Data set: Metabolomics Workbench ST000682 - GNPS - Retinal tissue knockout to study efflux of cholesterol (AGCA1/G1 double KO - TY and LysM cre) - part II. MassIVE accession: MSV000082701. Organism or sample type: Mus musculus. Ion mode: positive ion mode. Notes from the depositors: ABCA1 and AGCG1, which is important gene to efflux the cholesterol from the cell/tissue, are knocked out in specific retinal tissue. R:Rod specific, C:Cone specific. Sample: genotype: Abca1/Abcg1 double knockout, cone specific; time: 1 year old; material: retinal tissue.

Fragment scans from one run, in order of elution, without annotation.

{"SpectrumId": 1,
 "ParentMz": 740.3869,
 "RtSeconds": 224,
 "mass_to_charge": [635.3311, 675.2615, 658.5008, 579.2579, 523.2043, 658.3005, 658.3286, 88.1125, 177.0900, 658.4599, 675.3406, 500.3752, 349.2750, 467.1570, 655.3227, 361.0995, 380.2817, 675.4927],
 "rel": [100.0, 54.7, 37.2, 29.2, 27.2, 24.0, 19.4, 13.7, 12.6, 9.9, 8.5, 8.4, 7.7, 7.2, 6.4, 6.3, 6.1, 6.0]}

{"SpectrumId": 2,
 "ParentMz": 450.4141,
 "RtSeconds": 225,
 "mass_to_charge": [59.0629, 360.2911, 347.3183, 60.0649, 163.0778, 60.0826, 450.4182, 151.0970, 433.3797, 149.0233, 301.1472, 343.2677, 145.0993, 181.1025, 171.1161, 131.0859, 133.0919, 147.1169],
 "rel": [100.0, 25.0, 14.2, 11.9, 7.0, 6.6, 6.2, 5.9, 3.0, 2.9, 2.8, 2.7, 2.7, 2.7, 2.6, 2.4, 2.2, 2.1]}

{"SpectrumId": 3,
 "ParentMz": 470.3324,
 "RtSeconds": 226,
 "mass_to_charge": [450.3441, 347.3191, 470.3315, 450.4143, 433.3921, 453.3083, 151.0936, 450.1924, 149.0259, 59.0631],
 "rel": [100.0, 26.5, 16.1, 13.1, 11.2, 8.9, 4.6, 2.9, 2.4, 2.0]}

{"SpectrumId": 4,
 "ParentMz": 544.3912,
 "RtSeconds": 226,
 "mass_to_charge": [450.3454, 470.3272, 347.3169, 453.3098, 470.3855, 470.2562, 450.4134, 433.3903, 247.1367, 435.4157, 154.1236, 433.3785, 266.1732, 453.4052, 175.1310, 509.4007, 470.4330, 233.1753],
 "rel": [100.0, 43.5, 28.9, 27.1, 22.4, 15.5, 15.3, 8.9, 7.8, 7.0, 6.3, 5.7, 5.4, 5.1, 4.5, 4.5, 4.4, 4.1]}

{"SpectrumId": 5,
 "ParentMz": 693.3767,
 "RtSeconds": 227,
 "mass_to_charge": [450.3456, 414.2722, 544.3914, 415.2725, 470.3332, 413.2622, 301.1445, 302.1470, 544.4583, 544.3031, 303.1487, 470.2527, 347.3114, 453.3115, 544.1409, 397.3020, 450.4184, 59.0644],
 "rel": [100.0, 84.6, 75.2, 73.0, 54.2, 33.5, 28.4, 26.3, 22.5, 22.2, 21.2, 19.4, 19.1, 18.6, 16.2, 12.4, 12.1, 10.0]}

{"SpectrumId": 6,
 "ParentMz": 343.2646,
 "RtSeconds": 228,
 "mass_to_charge": [310.3109, 343.2639, 302.1449, 293.1895, 163.0749, 310.2214],
 "rel": [100.0, 14.9, 13.4, 7.4, 5.4, 2.2]}

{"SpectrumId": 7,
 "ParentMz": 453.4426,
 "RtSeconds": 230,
 "mass_to_charge": [366.2655, 336.3276, 279.0940, 59.0627, 366.3641, 336.1277, 366.3071, 366.1290, 319.2908, 219.0606, 366.2246, 366.1663, 366.2934, 239.1512, 319.3081, 147.1201, 217.1335, 301.2970],
 "rel": [100.0, 25.6, 24.6, 12.4, 9.6, 9.2, 8.1, 6.4, 5.6, 5.3, 4.3, 3.8, 3.6, 3.6, 3.4, 3.4, 3.3, 3.1]}

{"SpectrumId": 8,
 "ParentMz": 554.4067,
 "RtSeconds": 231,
 "mass_to_charge": [403.3079, 366.2643, 385.2927, 537.3819, 453.3604, 453.4368, 279.0942, 129.0546, 336.3257, 147.0649, 453.1645, 336.1299, 436.3710, 453.2957, 453.3206, 519.3784, 366.2112, 239.2359],
 "rel": [100.0, 84.9, 79.8, 70.4, 27.8, 21.4, 20.6, 19.8, 18.4, 12.6, 12.5, 10.9, 10.6, 10.5, 9.8, 9.7, 9.0, 8.9]}

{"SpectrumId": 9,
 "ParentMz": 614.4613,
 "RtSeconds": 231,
 "mass_to_charge": [614.4639, 177.0905, 403.3063, 537.3762, 385.2955, 366.2644, 554.4677, 554.3931, 519.3701, 554.2507, 415.2300, 133.0655, 467.3733, 336.1320, 536.4224, 554.4279, 439.3445, 453.3538],
 "rel": [100.0, 53.1, 33.6, 28.4, 28.3, 13.0, 9.2, 8.4, 6.3, 5.9, 5.3, 5.2, 5.2, 5.2, 4.9, 4.9, 4.7, 4.1]}

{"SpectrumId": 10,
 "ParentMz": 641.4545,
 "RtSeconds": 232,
 "mass_to_charge": [614.4652, 177.0901, 403.3067, 385.2974, 537.3802, 415.2350, 554.3963, 614.3984, 554.4489, 366.2721, 439.3381, 59.0634, 554.4930, 336.1277, 554.2012, 614.3089, 597.3686, 467.3669],
 "rel": [100.0, 33.3, 14.7, 14.7, 12.1, 6.2, 6.2, 5.9, 5.7, 5.5, 4.2, 4.0, 3.9, 3.6, 3.3, 2.8, 2.7, 2.5]}

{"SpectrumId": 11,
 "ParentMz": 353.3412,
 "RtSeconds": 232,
 "mass_to_charge": [311.2958, 311.3164, 311.1595, 294.2056, 74.0990, 239.2310, 165.0501, 251.1845, 121.1045, 311.1321, 311.2465, 59.0618, 311.2006, 239.2464, 59.0679, 123.0789, 312.3183, 75.0989],
 "rel": [100.0, 25.5, 23.4, 16.5, 14.0, 14.0, 9.3, 7.6, 6.6, 6.4, 6.4, 5.1, 4.2, 3.7, 3.7, 2.7, 2.1, 2.1]}

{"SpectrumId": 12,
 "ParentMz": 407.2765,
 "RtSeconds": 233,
 "mass_to_charge": [149.0234, 391.2845, 407.2785, 167.0347, 279.1609, 121.0275],
 "rel": [100.0, 17.0, 11.7, 4.7, 4.3, 2.8]}

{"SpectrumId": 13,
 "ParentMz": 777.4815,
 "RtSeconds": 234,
 "mass_to_charge": [413.2667, 301.1402, 691.4194, 430.3885, 777.4854, 219.1742, 648.3309, 524.2715, 407.2732, 297.2815, 179.1083],
 "rel": [100.0, 30.1, 23.7, 15.6, 10.6, 10.3, 7.3, 3.4, 3.3, 2.6, 2.4]}

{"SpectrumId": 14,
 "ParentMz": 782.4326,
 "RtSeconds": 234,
 "mass_to_charge": [413.2654, 782.4302, 777.4894, 691.4246, 219.1739, 301.1421, 430.3890, 648.3319, 524.2764, 179.1064, 217.1572, 630.3138, 407.2799, 777.5526, 648.3078, 430.2544, 392.3119, 777.3957],
 "rel": [100.0, 55.0, 31.6, 28.1, 24.7, 22.6, 18.2, 13.1, 8.8, 4.9, 3.9, 3.8, 3.2, 3.2, 3.0, 2.9, 2.9, 2.2]}

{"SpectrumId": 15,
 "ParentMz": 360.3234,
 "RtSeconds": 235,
 "mass_to_charge": [163.0750, 360.3281, 301.1459, 301.1328, 343.1634, 105.0372, 88.1096, 128.9488],
 "rel": [100.0, 67.6, 15.0, 10.0, 8.5, 3.5, 3.2, 2.6]}

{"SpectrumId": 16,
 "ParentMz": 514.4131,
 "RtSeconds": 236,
 "mass_to_charge": [440.3026, 436.3497, 514.4124, 303.2924, 423.3883, 360.3264, 440.3412, 402.3298, 171.0284, 423.2600, 497.3915, 247.1330, 405.3736, 419.3834, 198.9866, 440.3728, 125.0248, 391.2769],
 "rel": [100.0, 65.4, 60.5, 37.4, 35.9, 35.2, 34.5, 29.0, 27.8, 22.5, 21.0, 19.9, 18.8, 17.5, 14.7, 14.1, 13.7, 13.5]}

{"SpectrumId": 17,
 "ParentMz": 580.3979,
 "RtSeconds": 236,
 "mass_to_charge": [302.1451, 301.1425, 119.0862, 563.3737, 514.4243, 419.3697, 436.3580, 440.3113, 580.3929, 402.3330, 440.3439, 413.2694, 479.3795, 440.2876, 497.4059, 405.3738, 429.2806, 423.2438],
 "rel": [100.0, 99.1, 63.8, 63.5, 57.5, 33.4, 27.7, 25.1, 25.0, 22.9, 22.0, 18.2, 17.7, 17.6, 16.6, 15.7, 13.8, 13.2]}

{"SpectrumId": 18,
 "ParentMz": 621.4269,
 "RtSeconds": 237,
 "mass_to_charge": [301.1419, 302.1465, 621.4233, 563.3735, 436.3428, 514.4216, 580.3163, 580.5320, 580.4148, 59.0635, 514.3863, 580.3814, 479.3780, 580.2734, 580.4470, 429.2942, 391.2805, 436.3830],
 "rel": [100.0, 89.7, 73.6, 56.9, 23.7, 22.8, 19.6, 14.4, 14.0, 13.0, 11.6, 11.6, 11.5, 9.7, 9.7, 9.0, 9.0, 8.7]}

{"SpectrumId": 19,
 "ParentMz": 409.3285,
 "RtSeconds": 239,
 "mass_to_charge": [409.3291, 149.0232, 392.2878, 312.3284, 150.0270, 167.0330, 280.1618, 319.2646, 168.0369, 279.1603, 319.1864, 319.1270, 71.0861, 195.1221, 319.2162, 113.1326, 392.3521],
 "rel": [100.0, 39.4, 22.4, 21.9, 18.2, 6.2, 3.7, 3.4, 2.8, 2.2, 1.3, 1.0, 1.0, 1.0, 0.9, 0.8, 0.8]}

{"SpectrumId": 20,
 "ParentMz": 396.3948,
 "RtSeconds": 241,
 "mass_to_charge": [338.3419, 59.0632, 321.3141, 338.2214, 324.3265, 303.3031, 369.3359, 396.3935, 325.3276, 369.3072, 369.1862, 369.3570, 256.2609, 101.0607, 369.2186, 337.2871, 369.2858, 369.2625],
 "rel": [100.0, 30.2, 16.9, 10.1, 8.5, 7.7, 7.3, 6.4, 6.4, 5.3, 5.1, 4.7, 4.6, 3.8, 3.5, 2.9, 2.9, 2.8]}

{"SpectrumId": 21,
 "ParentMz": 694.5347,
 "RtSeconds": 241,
 "mass_to_charge": [579.5345, 338.3415, 694.5316, 396.2581, 396.3126, 369.3359, 396.3925, 325.3280, 369.2800, 324.3231, 303.3086, 301.1366, 379.2511, 414.2719, 321.3118, 379.3437, 338.2325, 369.3091],
 "rel": [100.0, 49.4, 26.6, 14.4, 11.1, 8.2, 7.5, 4.5, 4.4, 4.3, 3.9, 3.8, 3.6, 3.4, 3.3, 2.8, 2.8, 2.7]}

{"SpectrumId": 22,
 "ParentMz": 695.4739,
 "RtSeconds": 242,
 "mass_to_charge": [579.5343, 219.1739, 695.4708, 580.5343, 678.4526, 338.3423, 396.2597, 242.1143, 369.3459, 415.2796, 460.2905, 622.3994, 396.3204, 324.3232, 163.1118, 321.3158, 396.3961, 59.0636],
 "rel": [100.0, 84.9, 53.1, 33.7, 27.1, 19.7, 5.2, 4.4, 3.7, 3.5, 3.2, 2.9, 2.8, 2.5, 2.4, 2.3, 2.3, 2.1]}

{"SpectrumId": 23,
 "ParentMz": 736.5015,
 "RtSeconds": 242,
 "mass_to_charge": [219.1738, 579.5363, 695.4765, 736.5021, 580.5407, 678.4522, 695.3657, 694.5396, 338.3398, 695.5347, 59.0628, 242.1123, 622.3859, 695.5916, 694.4159, 413.2639, 415.2697, 460.3072],
 "rel": [100.0, 75.6, 71.8, 70.8, 56.0, 37.5, 25.8, 20.9, 11.2, 9.4, 7.3, 7.2, 5.1, 4.6, 4.3, 3.3, 3.3, 3.2]}

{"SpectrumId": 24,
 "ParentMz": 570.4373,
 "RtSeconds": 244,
 "mass_to_charge": [570.4414, 532.3947, 497.3886, 177.0911, 313.2720, 259.1541, 532.2898, 371.2144, 133.0641, 553.4344, 515.3776, 532.4726, 227.1290, 203.1254, 553.3989, 415.3198, 497.4398, 515.4200],
 "rel": [100.0, 68.4, 52.2, 51.1, 22.2, 13.9, 12.7, 5.5, 5.1, 5.0, 3.7, 3.6, 3.4, 3.2, 2.6, 1.9, 1.9, 1.9]}

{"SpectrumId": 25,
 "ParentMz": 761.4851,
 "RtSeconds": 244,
 "mass_to_charge": [761.4875, 219.1745, 744.4597, 179.1065, 688.3937],
 "rel": [100.0, 80.5, 10.6, 4.2, 3.8]}

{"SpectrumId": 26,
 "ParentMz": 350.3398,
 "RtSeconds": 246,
 "mass_to_charge": [326.3425, 350.3423, 256.2637, 309.2281, 333.3075, 151.0959, 285.1693],
 "rel": [100.0, 87.2, 11.2, 11.2, 3.3, 2.9, 2.1]}

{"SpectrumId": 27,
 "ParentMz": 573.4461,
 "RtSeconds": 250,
 "mass_to_charge": [379.2869, 573.4380, 379.3192, 379.2414, 59.0624, 250.0838, 357.2212, 225.1485, 232.0769, 357.1530, 250.9794, 379.1946, 362.3448, 357.3148, 357.2678, 161.1349, 340.3532, 357.1912],
 "rel": [100.0, 88.6, 63.7, 29.3, 25.2, 18.8, 18.8, 16.6, 10.6, 9.9, 9.4, 8.8, 8.6, 8.5, 8.1, 8.1, 7.9, 7.6]}

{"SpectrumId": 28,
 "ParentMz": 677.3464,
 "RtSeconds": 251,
 "mass_to_charge": [371.3154, 677.3478, 259.1911, 59.0627, 301.1417, 458.4218, 458.3584, 241.1806, 388.3359, 405.3634, 579.5463, 388.3654, 391.3623, 458.3887],
 "rel": [100.0, 51.2, 18.2, 15.6, 13.5, 12.2, 8.8, 6.9, 3.2, 2.5, 2.4, 2.3, 2.2, 2.0]}

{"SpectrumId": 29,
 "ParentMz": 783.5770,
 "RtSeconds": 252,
 "mass_to_charge": [745.4914, 219.1742, 728.4648, 393.2987, 783.5746, 163.1113, 413.2671, 672.4041],
 "rel": [100.0, 83.3, 14.5, 8.3, 4.3, 3.7, 3.7, 2.4]}

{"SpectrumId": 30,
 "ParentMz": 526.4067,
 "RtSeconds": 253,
 "mass_to_charge": [526.4130, 177.0902, 327.1842, 133.0645, 491.4488, 133.0845, 509.4169, 459.3781, 59.0640, 509.3870],
 "rel": [100.0, 98.4, 22.0, 14.2, 6.2, 4.7, 4.3, 3.1, 2.3, 2.1]}
